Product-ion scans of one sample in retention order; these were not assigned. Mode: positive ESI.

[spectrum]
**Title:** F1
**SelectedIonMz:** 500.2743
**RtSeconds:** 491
91.0529 | 0.068
104.1027 | 0.104
109.0615 | 0.089
109.0968 | 0.074
125.0024 | 0.072
131.0876 | 0.074
151.0169 | 0.070
184.0725 | 0.185
186.9860 | 0.071
195.0012 | 1.000
306.2795 | 0.071
359.2597 | 0.139
497.3073 | 0.096
498.3501 | 0.069

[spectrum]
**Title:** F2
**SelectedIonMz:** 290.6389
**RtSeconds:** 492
104.1059 | 0.295
112.9908 | 0.213
118.9193 | 0.216
124.9992 | 0.293
136.9325 | 0.325
154.9414 | 0.197
162.9462 | 0.492
166.0613 | 0.095
172.9531 | 0.113
180.9566 | 0.352
184.0731 | 1.000
192.9559 | 0.193
198.9692 | 0.110
210.9669 | 0.216

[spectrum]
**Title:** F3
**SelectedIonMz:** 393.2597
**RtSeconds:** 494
119.9213 | 0.077
149.0228 | 0.083
184.0757 | 0.097
195.0698 | 0.075
270.9633 | 0.094
305.1762 | 0.084
323.0113 | 0.091
326.3607 | 0.074
333.2023 | 0.078
334.1875 | 0.075
346.2200 | 0.115
373.2204 | 0.132
391.2435 | 0.371
393.2604 | 1.000

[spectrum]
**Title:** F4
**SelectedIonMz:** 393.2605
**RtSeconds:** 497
110.0690 | 0.035
136.9286 | 0.053
215.0566 | 0.033
224.9002 | 0.038
249.1063 | 0.039
276.1477 | 0.041
291.1663 | 0.041
333.1703 | 0.038
334.1075 | 0.034
352.1815 | 0.040
355.2083 | 0.047
379.1947 | 0.036
391.2437 | 0.125
393.2597 | 1.000

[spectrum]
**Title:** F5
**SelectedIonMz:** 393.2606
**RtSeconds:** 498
110.0695 | 0.080
121.9942 | 0.036
149.1334 | 0.044
156.0798 | 0.109
184.0718 | 0.043
191.1757 | 0.042
203.1745 | 0.042
234.1594 | 0.041
244.1263 | 0.038
265.0305 | 0.035
288.9969 | 0.042
319.1208 | 0.040
391.2446 | 0.618
393.2590 | 1.000

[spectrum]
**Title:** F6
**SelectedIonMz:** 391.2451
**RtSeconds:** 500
98.9753 | 0.042
142.0863 | 0.044
149.0218 | 0.076
156.0765 | 0.043
161.0013 | 0.041
171.0318 | 0.043
184.0732 | 0.065
191.1124 | 0.048
297.9886 | 0.052
298.9847 | 0.048
337.2116 | 0.048
338.2016 | 0.050
355.9485 | 0.070
391.2447 | 1.000

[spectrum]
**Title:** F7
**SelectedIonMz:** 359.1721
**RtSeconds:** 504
98.9740 | 0.200
130.9996 | 1.000
147.0293 | 0.246
149.0129 | 0.288
156.0352 | 0.484
158.9970 | 0.168
173.0140 | 0.168
182.0343 | 0.174
191.0212 | 0.162
278.1448 | 0.356
293.0523 | 0.554
311.0632 | 0.193
319.1948 | 0.399
337.2032 | 0.178

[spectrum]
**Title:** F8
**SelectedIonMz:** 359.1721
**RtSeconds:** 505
98.9738 | 0.468
131.0007 | 0.875
147.0304 | 0.527
149.0141 | 0.368
156.0355 | 1.000
158.9960 | 0.443
191.0268 | 0.448
197.1129 | 0.542
217.0381 | 0.473
278.1440 | 0.441
293.0538 | 0.989
311.0628 | 0.607
319.1969 | 0.429
337.2042 | 0.528

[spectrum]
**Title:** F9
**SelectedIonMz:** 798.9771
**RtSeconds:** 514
104.1060 | 1.000
184.0713 | 0.305
337.2718 | 0.156
348.1114 | 0.141
473.1963 | 0.158
483.2440 | 0.435
502.3280 | 0.252
503.3308 | 0.165
509.7747 | 0.140
520.3330 | 0.201
521.3468 | 0.144
539.3124 | 0.482
539.8163 | 0.351
542.3181 | 0.437

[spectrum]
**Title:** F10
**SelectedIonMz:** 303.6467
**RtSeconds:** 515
104.1057 | 0.407
112.9904 | 0.385
124.9987 | 0.251
136.9311 | 0.347
139.0311 | 0.173
154.9398 | 0.183
162.9469 | 0.580
166.0615 | 0.187
180.9568 | 0.233
184.0725 | 1.000
192.9555 | 0.303
198.9648 | 0.132
210.9687 | 0.131
240.0985 | 0.196

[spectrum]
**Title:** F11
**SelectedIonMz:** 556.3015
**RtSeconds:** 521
121.1056 | 0.094
122.0584 | 0.198
125.0007 | 0.160
140.0697 | 0.666
141.0730 | 0.109
155.0107 | 0.126
184.0725 | 0.162
220.0370 | 1.000
313.2711 | 0.128
317.0621 | 0.095
337.2718 | 0.226
338.2690 | 0.151
426.1852 | 0.083
556.3063 | 0.250

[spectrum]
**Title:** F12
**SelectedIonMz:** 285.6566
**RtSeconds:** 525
104.1068 | 0.493
112.9896 | 0.435
124.9974 | 0.194
130.9993 | 0.221
136.9300 | 0.559
162.9470 | 0.685
172.9488 | 0.204
180.9572 | 0.321
184.0734 | 1.000
192.9562 | 0.190
199.9759 | 0.140
210.9682 | 0.163
236.9794 | 0.207
240.0295 | 0.202

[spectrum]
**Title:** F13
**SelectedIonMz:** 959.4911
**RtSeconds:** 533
184.0720 | 0.056
317.1709 | 0.082
333.1782 | 0.050
335.1907 | 0.049
341.2044 | 0.089
369.1459 | 0.033
485.2764 | 0.046
486.2516 | 0.039
506.2098 | 0.031
522.3519 | 0.033
630.2340 | 0.031
660.4129 | 0.033
665.3853 | 0.033
959.4926 | 1.000

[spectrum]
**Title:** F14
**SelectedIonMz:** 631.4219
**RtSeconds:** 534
317.1781 | 0.857
318.1819 | 0.133
319.1876 | 0.031
335.1884 | 1.000
336.1915 | 0.213
337.1938 | 0.058
353.2004 | 0.390
353.2643 | 0.032
354.2026 | 0.119
371.2105 | 0.033
595.3969 | 0.053

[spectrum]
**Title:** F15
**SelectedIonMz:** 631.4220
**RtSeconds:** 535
317.1775 | 0.654
318.1795 | 0.159
333.2032 | 0.032
335.1891 | 1.000
336.1894 | 0.237
337.1905 | 0.035
337.2364 | 0.030
353.1992 | 0.465
354.2025 | 0.096
467.3000 | 0.034
595.4080 | 0.036

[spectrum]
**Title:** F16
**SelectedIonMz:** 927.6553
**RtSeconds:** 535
317.1784 | 0.565
318.1814 | 0.212
335.1896 | 1.000
336.1914 | 0.241
353.1985 | 0.771
354.2027 | 0.214
371.2089 | 0.164
595.4019 | 0.501
596.4028 | 0.251
597.4056 | 0.067
613.4103 | 0.417
614.4125 | 0.144
631.4219 | 0.261
632.4272 | 0.173

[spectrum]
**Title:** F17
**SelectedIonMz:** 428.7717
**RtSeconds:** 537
104.1053 | 0.323
112.9902 | 0.324
158.0375 | 0.172
162.9467 | 0.176
184.0730 | 1.000
192.9597 | 0.174
240.0981 | 0.251
281.1555 | 0.234
317.1772 | 0.343
321.2097 | 0.229
333.1712 | 0.252
335.1886 | 0.392
339.2204 | 0.296
353.2021 | 0.167

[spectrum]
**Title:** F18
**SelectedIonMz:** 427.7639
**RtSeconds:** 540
104.1049 | 0.210
124.9984 | 0.167
184.0725 | 1.000
240.0968 | 0.174
275.1291 | 0.124
279.1246 | 0.147
281.1543 | 0.193
321.2103 | 0.151
333.1730 | 0.669
334.1763 | 0.126
335.1835 | 0.186
337.2018 | 0.124
339.2206 | 0.167
351.1847 | 0.256

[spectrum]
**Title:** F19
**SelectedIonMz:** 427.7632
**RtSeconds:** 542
104.1062 | 0.282
158.0373 | 0.145
184.0724 | 1.000
192.9571 | 0.145
240.0972 | 0.186
241.1054 | 0.124
261.1127 | 0.125
317.1761 | 0.144
319.1935 | 0.142
333.1734 | 0.733
334.1753 | 0.205
339.2193 | 0.217
351.1830 | 0.302
352.1875 | 0.141

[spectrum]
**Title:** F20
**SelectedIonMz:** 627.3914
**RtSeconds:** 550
255.0022 | 0.097
317.2046 | 0.297
333.1724 | 0.616
334.1729 | 0.105
335.2296 | 0.132
337.2071 | 0.091
351.1825 | 1.000
353.1820 | 0.091
355.2150 | 0.138
369.1900 | 0.307
530.1879 | 0.097
624.0320 | 0.377
625.0339 | 0.159
627.3857 | 0.198

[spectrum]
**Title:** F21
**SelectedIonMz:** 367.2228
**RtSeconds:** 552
131.0162 | 0.094
165.0864 | 0.089
218.9882 | 0.092
223.0775 | 0.102
274.1966 | 0.097
276.0915 | 0.091
287.1121 | 0.092
306.2516 | 0.092
333.1697 | 0.134
335.1524 | 0.089
335.2326 | 0.097
347.2556 | 0.124
365.0956 | 0.169
365.2686 | 1.000

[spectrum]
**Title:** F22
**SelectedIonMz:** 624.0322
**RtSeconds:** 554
477.9887 | 0.050
540.0048 | 0.120
558.0152 | 0.044
622.0280 | 1.000
624.0316 | 0.031

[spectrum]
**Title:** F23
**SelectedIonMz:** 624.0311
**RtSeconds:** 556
477.9899 | 0.051
540.0046 | 0.122
558.0180 | 0.043
622.0285 | 1.000

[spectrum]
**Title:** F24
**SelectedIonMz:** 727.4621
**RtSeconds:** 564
110.1116 | 0.120
175.0690 | 0.114
219.1180 | 0.125
273.9562 | 0.120
373.0262 | 0.121
438.0794 | 0.116
458.7027 | 0.140
471.8083 | 0.144
495.7022 | 0.116
522.2491 | 0.116
525.0226 | 0.116
527.7988 | 0.152
551.8983 | 0.123
727.4575 | 1.000

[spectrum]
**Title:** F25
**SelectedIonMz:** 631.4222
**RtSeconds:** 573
213.0775 | 0.052
235.0995 | 0.051
251.0929 | 0.055
253.1103 | 0.122
269.1012 | 0.075
271.1258 | 0.057
317.1782 | 0.072
319.2210 | 0.045
335.1889 | 0.830
336.1913 | 0.130
353.1995 | 1.000
354.2043 | 0.197
371.2120 | 0.170
631.4200 | 0.094

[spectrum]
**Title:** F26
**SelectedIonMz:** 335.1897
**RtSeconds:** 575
110.9770 | 0.362
121.1012 | 0.515
140.1432 | 0.358
159.1132 | 0.338
163.1446 | 0.464
213.0766 | 0.713
221.0843 | 0.471
253.1117 | 0.393
278.2482 | 0.549
289.1478 | 0.338
296.2698 | 0.386
319.2133 | 0.403
333.2025 | 0.396
335.1872 | 1.000

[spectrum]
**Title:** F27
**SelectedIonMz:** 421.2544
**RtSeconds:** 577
137.0636 | 0.221
223.0641 | 0.173
251.0908 | 0.289
253.1129 | 0.152
269.1172 | 0.206
295.1997 | 0.198
313.2054 | 0.214
317.1706 | 0.158
335.1906 | 0.656
343.1977 | 0.163
353.1981 | 1.000
371.2103 | 0.548
419.2757 | 0.246
421.2556 | 0.498

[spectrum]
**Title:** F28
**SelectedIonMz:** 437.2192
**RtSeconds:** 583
155.0055 | 0.098
174.8662 | 0.047
195.0143 | 0.047
199.1522 | 0.048
227.0260 | 0.059
317.1783 | 1.000
318.1818 | 0.218
319.1928 | 0.054
335.1896 | 0.358
336.1913 | 0.130
339.2888 | 0.074
340.2950 | 0.066
351.1761 | 0.045
391.2197 | 0.051

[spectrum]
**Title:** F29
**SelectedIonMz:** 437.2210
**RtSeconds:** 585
98.9843 | 0.155
203.1794 | 0.072
213.0272 | 0.078
229.0759 | 0.109
233.0888 | 0.073
279.0060 | 0.087
313.1056 | 0.078
317.1789 | 1.000
318.1823 | 0.262
335.1879 | 0.840
336.1994 | 0.086
337.1971 | 0.090
339.2916 | 0.115
353.1916 | 0.104

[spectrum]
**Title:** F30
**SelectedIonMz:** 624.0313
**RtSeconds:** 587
393.9680 | 0.031
455.9888 | 0.030
475.9938 | 0.034
477.9875 | 0.044
540.0057 | 0.116
558.0147 | 0.046
622.0288 | 1.000

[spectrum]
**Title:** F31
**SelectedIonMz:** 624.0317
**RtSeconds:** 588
475.9940 | 0.032
477.9867 | 0.048
540.0042 | 0.141
558.0153 | 0.044
622.0281 | 1.000

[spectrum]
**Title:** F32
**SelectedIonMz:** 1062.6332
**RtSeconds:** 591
132.0753 | 0.106
141.0115 | 0.092
257.1295 | 0.090
286.1619 | 0.121
337.9345 | 0.093
349.2708 | 0.110
516.2760 | 0.092
654.6834 | 0.097
656.2069 | 0.110
717.9681 | 0.095
800.2709 | 0.090
818.1437 | 0.096
833.0516 | 0.096
1062.6255 | 1.000

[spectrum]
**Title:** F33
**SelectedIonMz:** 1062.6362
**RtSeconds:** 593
107.9689 | 0.160
263.9559 | 0.098
374.1541 | 0.098
398.7244 | 0.101
545.6693 | 0.100
614.1403 | 0.097
623.0151 | 0.161
761.9281 | 0.098
762.4446 | 0.100
777.1768 | 0.106
882.9419 | 0.106
920.5249 | 0.106
971.4612 | 0.098
1062.6334 | 1.000

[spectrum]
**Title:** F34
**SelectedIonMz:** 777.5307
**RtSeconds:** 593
147.1145 | 0.142
167.0959 | 0.130
184.0665 | 0.219
208.1176 | 0.132
299.0914 | 0.146
434.7116 | 0.142
465.1141 | 0.128
524.3248 | 0.130
555.9591 | 0.142
571.6287 | 0.136
586.7734 | 0.130
622.0323 | 0.154
754.2949 | 0.138
777.5309 | 1.000

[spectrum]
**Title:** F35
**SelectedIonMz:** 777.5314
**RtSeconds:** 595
169.1346 | 0.098
170.0755 | 0.099
318.9788 | 0.099
382.4535 | 0.105
505.7849 | 0.113
509.0440 | 0.126
537.8596 | 0.099
573.6340 | 0.117
593.0141 | 0.105
608.7568 | 0.104
622.0424 | 0.123
774.4497 | 0.123
775.9848 | 0.099
777.5312 | 1.000

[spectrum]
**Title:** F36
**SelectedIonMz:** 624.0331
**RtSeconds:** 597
393.9714 | 0.031
475.9929 | 0.035
477.9889 | 0.053
540.0053 | 0.116
558.0145 | 0.055
622.0288 | 1.000

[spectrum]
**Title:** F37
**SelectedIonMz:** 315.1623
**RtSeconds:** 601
105.0074 | 0.104
107.0218 | 0.095
111.9845 | 0.158
133.1009 | 0.096
134.0359 | 0.098
160.9862 | 0.118
173.0629 | 0.098
187.0459 | 0.106
188.1062 | 0.098
197.0038 | 0.098
216.0677 | 0.107
217.0547 | 0.096
279.1556 | 0.096
315.1649 | 1.000

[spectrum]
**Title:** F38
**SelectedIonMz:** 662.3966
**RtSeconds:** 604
127.1071 | 0.034
137.0947 | 0.036
184.0703 | 0.102
204.9800 | 0.035
291.1325 | 0.041
337.1877 | 0.040
354.1838 | 0.044
361.2346 | 0.050
413.0418 | 0.036
450.2743 | 0.035
468.2529 | 0.035
521.3898 | 0.036
549.3107 | 0.038
662.3936 | 1.000

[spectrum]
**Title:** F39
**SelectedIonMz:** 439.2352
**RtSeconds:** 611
137.0691 | 0.096
147.1183 | 0.096
189.1641 | 0.139
205.1954 | 0.133
239.1007 | 0.100
250.0717 | 0.112
279.9476 | 0.103
295.8717 | 0.097
319.1924 | 0.872
320.1981 | 0.317
337.2016 | 1.000
338.2101 | 0.372
338.8646 | 0.096
355.2160 | 0.147

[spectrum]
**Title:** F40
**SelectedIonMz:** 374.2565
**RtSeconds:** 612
112.0283 | 0.133
131.0005 | 0.580
149.0108 | 0.171
197.1188 | 0.292
206.1208 | 0.079
223.0472 | 0.089
243.1408 | 0.105
245.2205 | 0.104
263.2358 | 0.125
319.1955 | 0.638
320.1985 | 0.170
337.2039 | 1.000
338.2057 | 0.159
355.2139 | 0.122

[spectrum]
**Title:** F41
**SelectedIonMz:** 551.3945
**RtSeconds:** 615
109.0989 | 0.110
131.0014 | 0.364
149.0110 | 0.252
197.1178 | 0.544
206.1239 | 0.200
243.1424 | 0.232
263.2370 | 0.121
319.1933 | 0.628
320.1953 | 0.135
337.2041 | 0.743
338.2074 | 0.144
374.2556 | 1.000
374.7577 | 0.526
375.2614 | 0.155

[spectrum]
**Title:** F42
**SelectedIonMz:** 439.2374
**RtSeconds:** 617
131.0027 | 0.034
178.0162 | 0.068
301.1844 | 0.031
319.1943 | 0.973
319.2477 | 0.039
320.1950 | 0.224
321.2090 | 0.051
337.2040 | 1.000
338.2072 | 0.161
339.2111 | 0.060
340.2060 | 0.036
355.2148 | 0.098
356.2141 | 0.067
393.7351 | 0.040

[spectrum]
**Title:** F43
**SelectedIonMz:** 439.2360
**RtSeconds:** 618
112.9908 | 0.034
131.0024 | 0.037
319.1940 | 0.810
320.1963 | 0.246
321.1913 | 0.057
337.2039 | 1.000
338.2111 | 0.171
355.2151 | 0.068
356.2145 | 0.056
393.2437 | 0.041

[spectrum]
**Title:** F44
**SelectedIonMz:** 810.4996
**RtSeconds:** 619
184.0730 | 0.155
319.1952 | 0.612
320.1987 | 0.150
321.2034 | 0.033
335.1664 | 0.032
336.1651 | 0.032
337.2047 | 1.000
338.2069 | 0.163
341.1963 | 0.035
355.2156 | 0.055
393.2325 | 0.334
394.2277 | 0.043
456.2227 | 0.248
457.2240 | 0.054

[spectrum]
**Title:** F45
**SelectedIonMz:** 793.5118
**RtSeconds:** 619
319.1919 | 0.581
320.1998 | 0.102
337.2037 | 1.000
338.2060 | 0.203
355.2128 | 0.285
356.2134 | 0.084
375.2136 | 0.093
380.1954 | 0.077
393.2294 | 0.689
393.7368 | 0.094
394.2393 | 0.171
421.2160 | 0.079
437.2826 | 0.088
439.2345 | 0.366

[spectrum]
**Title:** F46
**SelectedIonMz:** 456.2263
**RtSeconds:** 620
131.0023 | 0.097
165.0927 | 0.116
183.0149 | 0.077
223.9732 | 0.083
289.8943 | 0.077
319.0711 | 0.088
319.1947 | 0.682
320.1954 | 0.164
337.2036 | 1.000
338.2067 | 0.181
339.2147 | 0.091
355.2130 | 0.171
377.0599 | 0.081
393.2251 | 0.078

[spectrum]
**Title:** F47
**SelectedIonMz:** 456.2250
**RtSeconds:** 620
119.0099 | 0.131
131.0008 | 0.195
143.0228 | 0.151
206.9908 | 0.137
270.9732 | 0.138
279.8409 | 0.131
319.1952 | 0.745
320.1944 | 0.208
321.2011 | 0.202
335.1576 | 0.164
336.1688 | 0.180
337.2012 | 1.000
338.2057 | 0.281
354.1851 | 0.135

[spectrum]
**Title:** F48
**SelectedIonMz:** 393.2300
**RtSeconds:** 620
146.9963 | 0.160
267.1577 | 0.601
285.1737 | 0.795
286.1742 | 0.194
289.1695 | 0.140
298.9847 | 0.205
303.1842 | 1.000
304.1838 | 0.352
319.1911 | 0.263
321.1912 | 0.241
337.2063 | 0.247
339.2162 | 0.225
353.9618 | 0.125
355.9566 | 0.152

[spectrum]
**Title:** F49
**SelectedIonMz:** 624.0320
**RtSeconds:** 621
393.9695 | 0.033
475.9886 | 0.036
477.9889 | 0.046
540.0060 | 0.121
558.0124 | 0.053
622.0285 | 1.000
624.0355 | 0.033

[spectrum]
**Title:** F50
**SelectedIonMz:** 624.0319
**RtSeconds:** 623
393.9710 | 0.032
455.9848 | 0.034
477.9868 | 0.058
540.0035 | 0.105
558.0144 | 0.049
622.0283 | 1.000
624.0317 | 0.035

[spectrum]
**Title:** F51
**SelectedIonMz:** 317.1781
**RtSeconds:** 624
97.9676 | 0.072
107.0897 | 0.082
128.9785 | 0.067
137.1249 | 0.082
157.0161 | 0.074
168.0987 | 0.070
181.0520 | 0.112
192.8967 | 0.069
227.0903 | 0.131
253.1053 | 0.113
261.1117 | 0.089
287.1711 | 0.070
315.1642 | 0.112
317.1793 | 1.000

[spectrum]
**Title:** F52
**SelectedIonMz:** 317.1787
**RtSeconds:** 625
105.0706 | 0.064
110.9745 | 0.099
121.0371 | 0.057
128.9850 | 0.049
131.0857 | 0.050
137.0271 | 0.052
181.0557 | 0.062
227.0922 | 0.053
245.0972 | 0.051
257.1068 | 0.046
274.1176 | 0.047
297.1388 | 0.077
315.1622 | 0.070
317.1776 | 1.000

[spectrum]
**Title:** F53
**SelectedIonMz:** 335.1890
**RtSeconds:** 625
130.9986 | 0.232
140.9902 | 0.187
148.9872 | 0.234
151.0054 | 0.191
169.0164 | 0.189
170.9943 | 0.469
174.9877 | 0.422
179.0138 | 0.207
185.0097 | 0.374
189.0073 | 0.489
199.0020 | 0.312
213.0396 | 0.191
317.1762 | 1.000
335.1883 | 0.369

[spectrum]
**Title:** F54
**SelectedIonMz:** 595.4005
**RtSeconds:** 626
301.2002 | 0.039
317.1785 | 1.000
318.1802 | 0.213
319.1840 | 0.031
335.1895 | 0.516
336.1925 | 0.070

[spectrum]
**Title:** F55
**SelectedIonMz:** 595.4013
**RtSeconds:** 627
301.1995 | 0.051
317.1778 | 1.000
318.1819 | 0.216
319.1819 | 0.051
335.1884 | 0.504
336.1935 | 0.120

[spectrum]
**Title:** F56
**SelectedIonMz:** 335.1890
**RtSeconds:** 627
140.9928 | 0.213
143.0029 | 0.205
151.0047 | 0.306
153.9929 | 0.302
167.0398 | 0.256
170.9947 | 0.300
174.9906 | 0.354
176.9941 | 0.226
184.9856 | 0.310
185.0128 | 0.246
189.0061 | 0.256
225.0380 | 0.345
317.1743 | 1.000
335.1866 | 0.603

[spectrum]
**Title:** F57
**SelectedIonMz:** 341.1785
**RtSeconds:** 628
133.0306 | 0.181
158.9949 | 0.134
161.0645 | 0.139
171.0354 | 0.147
183.0323 | 0.136
223.0619 | 0.235
251.1005 | 0.147
301.2017 | 0.290
302.2012 | 0.162
317.1790 | 0.999
318.1818 | 0.294
319.2117 | 0.192
335.1885 | 0.454
341.1763 | 1.000

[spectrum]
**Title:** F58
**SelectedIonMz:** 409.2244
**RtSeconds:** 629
147.1143 | 0.090
155.0199 | 0.049
168.0957 | 0.058
215.1384 | 0.051
221.0844 | 0.050
233.0846 | 0.058
263.1289 | 0.071
317.1785 | 1.000
318.1791 | 0.197
335.1882 | 0.321
336.1930 | 0.105
336.2976 | 0.067
338.1981 | 0.069
407.2731 | 0.071

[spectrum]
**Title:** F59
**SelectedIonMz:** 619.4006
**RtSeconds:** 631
301.1997 | 0.105
341.1781 | 1.000
342.1820 | 0.288
351.9599 | 0.083
359.1905 | 0.085
393.9703 | 0.162
413.9784 | 0.141
455.9841 | 0.176
457.9771 | 0.097
475.9963 | 0.158
477.9872 | 0.352
540.0045 | 0.848
558.0154 | 0.195
601.4238 | 0.125

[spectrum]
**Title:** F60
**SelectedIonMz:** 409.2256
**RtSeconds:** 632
95.0848 | 0.098
119.0013 | 0.096
123.0958 | 0.089
209.0749 | 0.096
214.0771 | 0.106
315.1717 | 0.092
317.1771 | 1.000
318.1846 | 0.456
319.1792 | 0.115
335.1866 | 0.674
336.1894 | 0.226
340.9377 | 0.092
388.1494 | 0.094
407.2758 | 0.120

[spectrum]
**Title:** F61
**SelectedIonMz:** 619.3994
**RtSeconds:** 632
289.9383 | 0.120
331.9532 | 0.156
341.1776 | 0.341
351.9577 | 0.141
393.9698 | 0.254
413.9760 | 0.134
415.9700 | 0.157
455.9842 | 0.235
457.9839 | 0.114
475.9948 | 0.298
477.9895 | 0.499
540.0070 | 1.000
541.0067 | 0.122
558.0152 | 0.370

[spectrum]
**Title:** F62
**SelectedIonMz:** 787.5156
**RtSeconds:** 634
137.1345 | 0.055
184.0735 | 0.329
335.2036 | 0.057
475.0126 | 0.054
525.6063 | 0.058
564.6509 | 0.056
572.0810 | 0.058
574.3348 | 0.059
588.7905 | 0.056
589.8147 | 0.060
593.2078 | 0.058
697.9839 | 0.052
751.4009 | 0.052
787.5181 | 1.000

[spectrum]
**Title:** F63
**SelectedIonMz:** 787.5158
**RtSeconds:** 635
146.9807 | 0.058
184.0706 | 0.333
324.1500 | 0.060
328.2080 | 0.059
386.1342 | 0.058
394.9819 | 0.069
407.3466 | 0.065
489.1967 | 0.059
499.4979 | 0.058
522.3900 | 0.067
586.1567 | 0.062
621.8257 | 0.067
785.5998 | 0.061
787.5199 | 1.000

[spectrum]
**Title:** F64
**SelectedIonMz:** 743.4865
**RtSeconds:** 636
184.0717 | 0.066
299.1465 | 0.066
348.2339 | 0.076
416.0039 | 0.066
426.0618 | 0.066
456.6800 | 0.087
488.5276 | 0.072
501.4745 | 0.067
501.9113 | 0.067
619.6716 | 0.073
643.9880 | 0.086
644.4628 | 0.075
653.8232 | 0.073
743.4905 | 1.000

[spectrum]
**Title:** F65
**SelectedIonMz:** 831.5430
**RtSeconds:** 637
134.9984 | 0.075
184.0710 | 0.323
197.1463 | 0.081
199.1493 | 0.093
317.1673 | 0.083
473.3652 | 0.077
499.9826 | 0.076
575.6517 | 0.085
626.8611 | 0.083
649.5555 | 0.086
682.9956 | 0.076
689.2444 | 0.082
699.8725 | 0.099
831.5413 | 1.000

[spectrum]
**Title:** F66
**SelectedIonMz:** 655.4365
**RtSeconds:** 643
185.1292 | 0.063
301.2052 | 0.083
323.0903 | 0.077
335.0834 | 0.063
339.9206 | 0.072
365.0673 | 0.063
385.2180 | 0.065
423.4821 | 0.064
487.2575 | 0.090
546.4695 | 0.072
597.1602 | 0.069
623.0156 | 0.074
640.1406 | 0.081
655.4375 | 1.000

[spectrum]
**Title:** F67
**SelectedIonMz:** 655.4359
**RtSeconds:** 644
152.1073 | 0.048
153.1277 | 0.052
227.0935 | 0.050
293.1828 | 0.065
311.1934 | 0.051
347.9445 | 0.050
379.2689 | 0.050
393.0465 | 0.052
400.0332 | 0.054
412.1124 | 0.068
455.7536 | 0.054
616.1447 | 0.050
640.7098 | 0.067
655.4355 | 1.000

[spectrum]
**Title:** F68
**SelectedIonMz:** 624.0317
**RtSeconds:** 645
475.9932 | 0.031
477.9890 | 0.050
540.0043 | 0.130
558.0159 | 0.039
622.0299 | 1.000

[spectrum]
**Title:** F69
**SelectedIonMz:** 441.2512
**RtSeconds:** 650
112.9922 | 0.068
153.0020 | 0.073
218.9912 | 0.070
290.9319 | 0.066
321.2093 | 0.602
322.2106 | 0.167
329.0739 | 0.071
339.2210 | 1.000
340.2250 | 0.248
341.2290 | 0.142
357.2287 | 0.260
358.2304 | 0.081
378.2614 | 0.071
395.2425 | 0.091

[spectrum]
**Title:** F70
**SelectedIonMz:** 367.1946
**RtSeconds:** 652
118.0327 | 0.104
131.0151 | 0.170
133.0323 | 0.184
181.0547 | 0.146
209.0507 | 0.104
214.9165 | 0.093
219.0412 | 0.163
248.9744 | 0.110
249.0790 | 0.146
251.1712 | 0.093
309.2682 | 0.134
311.1259 | 0.128
344.2233 | 0.128
367.1931 | 1.000

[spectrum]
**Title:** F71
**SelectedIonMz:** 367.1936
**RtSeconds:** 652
110.9709 | 0.146
131.0836 | 0.114
133.0293 | 0.138
152.0078 | 0.123
191.0354 | 0.195
193.0571 | 0.119
214.9282 | 0.092
227.0591 | 0.093
231.0724 | 0.098
281.1734 | 0.098
299.1893 | 0.116
300.2012 | 0.117
339.2196 | 0.100
367.1941 | 1.000

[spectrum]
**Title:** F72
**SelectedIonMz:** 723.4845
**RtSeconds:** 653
203.1874 | 0.061
321.2071 | 0.072
350.0150 | 0.057
360.1895 | 0.059
367.1932 | 1.000
368.1983 | 0.354
385.2007 | 0.103
420.0934 | 0.059
532.8032 | 0.074
553.1750 | 0.064
570.0642 | 0.059
607.6127 | 0.066
643.2962 | 0.059
721.4615 | 0.095

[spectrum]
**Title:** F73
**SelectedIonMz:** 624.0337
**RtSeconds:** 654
393.9703 | 0.031
455.9865 | 0.033
475.9974 | 0.032
477.9870 | 0.049
540.0050 | 0.128
622.0285 | 1.000

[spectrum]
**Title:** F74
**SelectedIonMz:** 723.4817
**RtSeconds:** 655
146.9891 | 0.074
159.1204 | 0.075
293.2280 | 0.075
365.1014 | 0.104
367.1936 | 1.000
368.1968 | 0.330
373.2119 | 0.076
379.2870 | 0.098
396.2195 | 0.107
500.3611 | 0.075
516.3259 | 0.075
542.3134 | 0.076
720.4738 | 0.084
721.4915 | 0.086

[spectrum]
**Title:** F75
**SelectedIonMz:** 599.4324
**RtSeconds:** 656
319.1940 | 0.795
320.1976 | 0.153
337.2045 | 1.000
338.2086 | 0.186
339.2087 | 0.033
355.2141 | 0.101

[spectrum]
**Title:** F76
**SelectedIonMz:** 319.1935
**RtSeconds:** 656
95.0848 | 0.110
97.9658 | 0.094
109.0992 | 0.110
110.9738 | 0.194
119.0186 | 0.098
119.0857 | 0.106
147.1170 | 0.104
175.0268 | 0.107
175.1400 | 0.098
189.1640 | 0.110
190.0574 | 0.097
239.1005 | 0.104
262.1322 | 0.094
319.1931 | 1.000

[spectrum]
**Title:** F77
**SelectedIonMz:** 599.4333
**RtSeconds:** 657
319.1943 | 0.783
320.1964 | 0.139
337.2052 | 1.000
338.2068 | 0.189
355.2162 | 0.085

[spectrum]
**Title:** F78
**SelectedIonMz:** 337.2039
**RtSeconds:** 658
143.0004 | 0.156
150.9812 | 0.167
153.0190 | 0.192
157.0163 | 0.162
167.0002 | 0.210
170.9958 | 0.214
174.9913 | 0.298
176.9825 | 0.167
184.9874 | 0.234
185.0093 | 0.244
189.0070 | 0.172
201.0004 | 0.203
319.1953 | 0.536
337.2043 | 1.000

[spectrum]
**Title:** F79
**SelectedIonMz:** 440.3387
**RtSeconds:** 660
95.0822 | 0.041
133.0993 | 0.044
175.1479 | 0.035
203.1794 | 0.035
207.1692 | 0.036
263.2375 | 0.044
264.2384 | 0.034
319.1936 | 0.749
320.1959 | 0.114
322.2165 | 0.043
337.1121 | 0.040
337.2050 | 1.000
338.2046 | 0.271
355.2181 | 0.125

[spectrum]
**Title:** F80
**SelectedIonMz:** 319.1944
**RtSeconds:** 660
110.9757 | 0.081
121.1004 | 0.046
124.9916 | 0.058
128.9866 | 0.050
133.0324 | 0.071
135.1120 | 0.051
147.1168 | 0.046
149.1266 | 0.057
161.1328 | 0.055
167.0377 | 0.052
175.1467 | 0.057
227.0964 | 0.063
267.1236 | 0.044
319.1927 | 1.000

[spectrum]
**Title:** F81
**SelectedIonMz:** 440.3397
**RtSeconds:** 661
97.1007 | 0.044
105.0693 | 0.042
107.0832 | 0.045
110.9772 | 0.043
133.0999 | 0.041
135.1169 | 0.059
161.1320 | 0.038
263.2344 | 0.060
319.1926 | 0.818
320.1980 | 0.139
337.2043 | 1.000
338.2074 | 0.245
355.2148 | 0.100
438.2890 | 0.037

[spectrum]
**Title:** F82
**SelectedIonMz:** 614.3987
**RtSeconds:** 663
215.0401 | 0.114
237.0531 | 0.098
276.0743 | 0.129
277.0862 | 0.121
278.0954 | 0.195
291.1008 | 0.156
309.1135 | 0.115
319.1985 | 0.115
332.1490 | 0.213
334.1577 | 1.000
335.1649 | 0.680
337.1659 | 0.227
352.1688 | 0.163
612.4106 | 0.114

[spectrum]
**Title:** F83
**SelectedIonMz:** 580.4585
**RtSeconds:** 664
149.1340 | 0.046
163.1489 | 0.059
184.0718 | 0.047
245.2251 | 0.097
303.2210 | 0.070
319.1921 | 0.778
320.1988 | 0.211
321.1996 | 0.045
321.2302 | 0.103
337.2028 | 1.000
338.2060 | 0.195
339.2083 | 0.064
341.1912 | 0.060
355.2146 | 0.079

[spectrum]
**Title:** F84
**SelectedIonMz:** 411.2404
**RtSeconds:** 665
112.9915 | 0.096
130.9984 | 0.117
132.1029 | 0.105
136.1247 | 0.115
146.1025 | 0.099
172.0381 | 0.106
319.1948 | 0.509
320.1968 | 0.248
324.1930 | 0.131
325.1935 | 0.155
337.2054 | 1.000
347.2394 | 0.100
355.2153 | 0.298
367.1922 | 0.100

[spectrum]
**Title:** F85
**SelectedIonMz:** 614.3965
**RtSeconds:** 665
155.9886 | 0.243
277.0898 | 0.346
278.0967 | 0.205
295.0990 | 0.193
296.0961 | 0.174
321.2201 | 0.264
332.1422 | 0.431
334.1594 | 1.000
335.1623 | 0.790
336.1695 | 0.216
336.1770 | 0.171
337.2050 | 0.186
352.1731 | 0.247
612.4055 | 0.210

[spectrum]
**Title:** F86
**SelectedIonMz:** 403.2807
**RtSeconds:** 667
115.9648 | 0.099
206.9623 | 0.065
224.0625 | 0.112
253.1149 | 0.067
268.1013 | 0.071
286.8730 | 0.071
319.1942 | 0.468
320.1929 | 0.078
329.0560 | 0.067
337.2011 | 1.000
338.2112 | 0.084
355.2161 | 0.189
371.2491 | 0.209
372.2513 | 0.105

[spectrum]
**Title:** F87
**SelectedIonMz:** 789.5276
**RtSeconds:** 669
135.0332 | 0.064
175.1454 | 0.067
184.0737 | 0.453
225.0497 | 0.066
337.2507 | 0.063
379.2028 | 0.070
411.6883 | 0.067
444.1235 | 0.076
448.2602 | 0.064
504.3536 | 0.070
506.2908 | 0.063
511.3089 | 0.066
620.1378 | 0.065
789.5325 | 1.000

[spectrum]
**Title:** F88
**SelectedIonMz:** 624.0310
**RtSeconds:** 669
477.9892 | 0.061
540.0049 | 0.129
558.0157 | 0.051
622.0294 | 1.000
624.0335 | 0.031

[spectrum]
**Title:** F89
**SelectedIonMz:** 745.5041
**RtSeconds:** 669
184.0712 | 0.167
240.0928 | 0.066
319.1957 | 0.092
353.0453 | 0.064
393.1804 | 0.081
480.9869 | 0.073
512.1607 | 0.073
519.1837 | 0.074
561.1569 | 0.073
566.9991 | 0.073
596.2074 | 0.066
597.6856 | 0.081
634.1179 | 0.076
745.5018 | 1.000

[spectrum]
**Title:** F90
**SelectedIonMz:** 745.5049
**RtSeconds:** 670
104.1039 | 0.043
126.0547 | 0.043
184.0740 | 0.117
213.1581 | 0.045
259.0130 | 0.051
370.2113 | 0.046
387.0211 | 0.044
605.5545 | 0.055
636.1440 | 0.047
651.3910 | 0.048
669.4062 | 0.048
743.1699 | 0.053
743.4919 | 0.047
745.5025 | 1.000

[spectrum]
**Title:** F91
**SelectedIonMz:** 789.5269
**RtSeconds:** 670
47.0082 | 0.086
183.9100 | 0.080
184.0750 | 0.896
185.0751 | 0.141
267.0043 | 0.073
389.9630 | 0.075
413.7099 | 0.078
508.3619 | 0.100
589.9746 | 0.074
595.1438 | 0.078
620.9014 | 0.089
625.1039 | 0.079
643.6806 | 0.079
789.5324 | 1.000

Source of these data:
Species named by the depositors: Mus musculus
MS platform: maXis
Preparation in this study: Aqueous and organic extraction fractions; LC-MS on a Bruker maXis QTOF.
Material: chow diet
Extract: aqueous
Dataset: Mouse dataset
Repository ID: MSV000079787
